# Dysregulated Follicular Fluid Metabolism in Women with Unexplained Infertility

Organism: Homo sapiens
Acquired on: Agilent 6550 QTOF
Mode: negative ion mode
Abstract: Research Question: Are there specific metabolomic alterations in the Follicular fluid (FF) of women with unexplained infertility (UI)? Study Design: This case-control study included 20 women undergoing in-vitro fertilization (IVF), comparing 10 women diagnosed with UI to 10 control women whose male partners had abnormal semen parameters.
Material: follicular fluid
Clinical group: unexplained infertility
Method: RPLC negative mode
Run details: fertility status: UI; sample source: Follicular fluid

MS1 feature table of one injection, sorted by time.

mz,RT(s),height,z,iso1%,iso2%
125.8718,298,4.1e2,-,-,-
220.8466,299,5.0e2,-,-,-
155.8367,299,3.4e2,-,-,-
232.9832,299,3.4e2,-,-,-
127.8686,299,2.6e2,-,-,-
134.8873,300,1.2e3,-,-,-
318.9931,300,4.4e2,-,-,-
293.1697,301,7.0e2,-,-,-
168.8313,301,4.9e2,-,-,-
168.9492,301,2.7e2,-,-,-
192.9869,303,4.6e2,-,-,-
186.8706,303,3.4e2,-,-,-
322.9966,303,2.5e2,-,-,-
255.8186,304,2.3e3,-,-,-
384.1529,304,1.3e3,-,-,-
396.1644,304,9.1e2,-,-,-
196.8080,305,2.2e3,-,-,-
318.9877,305,4.3e2,-,-,-
356.9982,306,6.2e2,-,-,-
284.9953,306,3.4e2,-,-,-
396.9982,306,3.3e2,-,-,-
259.8141,307,1.1e3,-,-,-
313.1171,307,6.7e2,-,-,-
253.1418,307,5.6e2,-,-,-
134.8922,308,1.6e3,-,-,-
209.1518,308,8.1e2,-,-,-
165.8348,308,7.4e2,-,-,-
222.8479,308,5.7e2,-,-,-
220.8491,308,4.6e2,-,-,-
190.8888,308,4.1e2,-,-,-
184.8749,309,7.5e2,-,-,-
401.1973,309,5.2e2,-,-,-
198.9982,309,3.1e2,-,-,-
179.8398,310,7.4e2,-,-,-
264.9886,310,6.4e2,-,-,-
210.8996,310,5.0e2,-,-,-
423.0059,310,4.9e2,-,-,-
285.1232,310,4.8e2,-,-,-
387.1784,310,4.0e2,-,-,-
406.9943,310,3.9e2,-,-,-
132.8662,311,9.3e2,-,-,-
435.0059,311,5.1e2,-,-,-
340.9897,311,5.0e2,-,-,-
134.9170,311,4.6e2,-,-,-
178.8343,311,4.5e2,-,-,-
213.1482,311,4.2e2,-,-,-
242.1744,311,3.9e2,-,-,-
326.9897,311,3.6e2,-,-,-
110.9057,311,3.4e2,-,-,-
262.7812,311,3.4e2,-,-,-
164.9259,311,3.4e2,-,-,-
180.9886,312,5.6e2,-,-,-
230.9842,312,5.3e2,-,-,-
398.9872,312,3.1e2,-,-,-
382.9960,313,4.9e2,-,-,-
130.9899,313,4.5e2,-,-,-
455.0018,313,4.4e2,-,-,-
202.8019,313,4.0e2,-,-,-
246.9984,313,4.0e2,-,-,-
370.9890,313,3.7e2,-,-,-
143.8854,315,5.2e2,-,-,-
394.9890,315,4.7e2,-,-,-
228.9880,315,4.3e2,-,-,-
300.9884,315,3.9e2,-,-,-
266.7980,315,3.1e2,-,-,-
493.0082,315,3.1e2,-,-,-
385.1582,316,1.1e3,-,-,-
173.8401,316,1.0e3,-,-,-
194.0815,316,4.8e2,-,-,-
158.9187,316,4.5e2,-,-,-
260.9935,316,3.6e2,-,-,-
252.9902,316,3.5e2,-,-,-
262.9903,316,3.5e2,-,-,-
134.8895,317,1.5e3,-,-,-
318.9888,317,6.0e2,-,-,-
434.0043,317,5.0e2,-,-,-
156.9543,317,3.9e2,-,-,-
324.9907,318,6.8e2,-,-,-
225.8440,318,4.0e2,-,-,-
142.9480,318,4.0e2,-,-,-
378.9982,319,6.0e2,-,-,-
286.9921,319,5.9e2,-,-,-
348.9934,319,5.9e2,-,-,-
405.0153,319,3.6e2,-,-,-
413.2011,319,2.8e2,-,-,-
223.8405,320,1.1e3,-,-,-
244.9824,320,4.8e2,-,-,-
366.9990,320,4.5e2,-,-,-
412.9978,320,3.3e2,-,-,-
141.8669,321,6.5e2,-,-,-
314.9817,321,6.2e2,-,-,-
248.9936,321,5.4e2,-,-,-
422.9981,321,5.1e2,-,-,-
340.9981,321,4.9e2,-,-,-
332.9884,321,3.8e2,-,-,-
400.9893,321,3.8e2,-,-,-
414.9910,321,3.8e2,-,-,-
129.8917,321,3.7e2,-,-,-
386.1701,321,3.6e2,-,-,-
432.0094,322,6.5e2,-,-,-
334.9917,322,5.5e2,-,-,-
390.9927,322,4.8e2,-,-,-
326.9815,322,3.6e2,-,-,-
471.0004,322,3.4e2,-,-,-
280.9862,323,8.5e2,-,-,-
266.9841,323,8.3e2,-,-,-
204.9876,323,6.7e2,-,-,-
354.9905,323,4.9e2,-,-,-
457.0022,323,4.6e2,-,-,-
320.9803,323,3.9e2,-,-,-
190.9942,323,2.9e2,-,-,-
292.9783,324,4.6e2,-,-,-
218.9851,324,3.5e2,-,-,-
377.0822,324,3.3e2,-,-,-
254.9849,326,7.4e2,-,-,-
541.2097,326,4.9e2,-,-,-
451.0020,326,4.5e2,-,-,-
158.9154,326,4.4e2,-,-,-
455.0089,326,4.3e2,-,-,-
162.9979,326,4.3e2,-,-,-
423.1366,327,1.7e3,-,-,-
505.2326,327,1.1e3,-,-,-
399.1801,327,6.4e2,-,-,-
437.0197,327,6.3e2,-,-,-
342.9859,327,5.8e2,-,-,-
472.9796,327,5.6e2,-,-,-
302.9901,327,5.5e2,-,-,-
178.8322,327,4.5e2,-,-,-
459.0095,327,3.3e2,-,-,-
395.1617,327,2.8e2,-,-,-
223.8440,328,1.2e3,-,-,-
174.9200,328,6.2e2,-,-,-
157.8590,328,5.9e2,-,-,-
348.9896,328,5.0e2,-,-,-
130.9909,328,4.0e2,-,-,-
417.0016,328,4.0e2,-,-,-
422.1418,329,1.4e3,-,-,-
184.8748,329,8.1e2,-,-,-
374.9849,329,6.4e2,-,-,-
296.9948,329,5.7e2,-,-,-
282.9807,329,5.7e2,-,-,-
376.9975,329,5.0e2,-,-,-
346.9858,329,4.7e2,-,-,-
563.1912,329,3.0e2,-,-,-
380.9915,330,5.4e2,-,-,-
424.1441,330,4.2e2,-,-,-
481.0049,330,4.1e2,-,-,-
283.0003,330,3.7e2,-,-,-
423.1322,331,1.7e3,1,34,-
308.9888,331,5.0e2,-,-,-
350.1125,331,4.7e2,-,-,-
475.0065,331,4.5e2,-,-,-
276.9886,331,4.3e2,-,-,-
448.9931,331,4.2e2,-,-,-
246.9984,331,4.1e2,-,-,-
506.2380,331,3.8e2,-,-,-
196.9832,331,3.5e2,-,-,-
462.1728,332,7.3e2,-,-,-
379.1646,332,6.7e2,-,-,-
390.9982,332,6.2e2,-,-,-
226.8651,332,6.2e2,-,-,-
338.9859,332,6.1e2,-,-,-
344.9858,332,5.2e2,-,-,-
465.0083,332,4.5e2,-,-,-
223.8062,332,4.2e2,-,-,-
256.9809,332,4.0e2,-,-,-
257.8136,333,1.9e3,-,-,-
345.1450,333,6.4e2,-,-,-
194.9861,333,5.4e2,-,-,-
290.9885,333,5.4e2,-,-,-
260.9919,333,4.3e2,-,-,-
379.1234,333,4.1e2,-,-,-
252.9873,333,3.7e2,-,-,-
257.8156,334,2.3e3,-,-,-
366.9977,334,6.7e2,-,-,-
352.9861,334,6.5e2,-,-,-
136.8896,334,6.1e2,-,-,-
132.9196,334,5.8e2,-,-,-
226.8668,334,5.4e2,-,-,-
244.9848,334,5.2e2,-,-,-
384.1451,334,5.1e2,-,-,-
461.0065,334,4.5e2,-,-,-
212.9980,334,2.7e2,-,-,-
176.8335,335,2.4e3,-,-,-
309.1669,335,1.3e3,-,-,-
154.9908,335,6.2e2,-,-,-
344.9928,335,6.1e2,-,-,-
422.9987,335,5.6e2,-,-,-
412.9853,335,4.5e2,-,-,-
118.0283,335,4.4e2,-,-,-
132.8853,336,1.2e3,-,-,-
351.1229,336,8.1e2,-,-,-
378.9958,336,6.0e2,-,-,-
192.8943,336,4.8e2,-,-,-
274.9943,336,4.6e2,-,-,-
292.9823,338,6.8e2,-,-,-
352.9812,338,6.4e2,-,-,-
368.9925,338,6.3e2,-,-,-
228.9901,338,6.2e2,-,-,-
455.0039,338,5.4e2,-,-,-
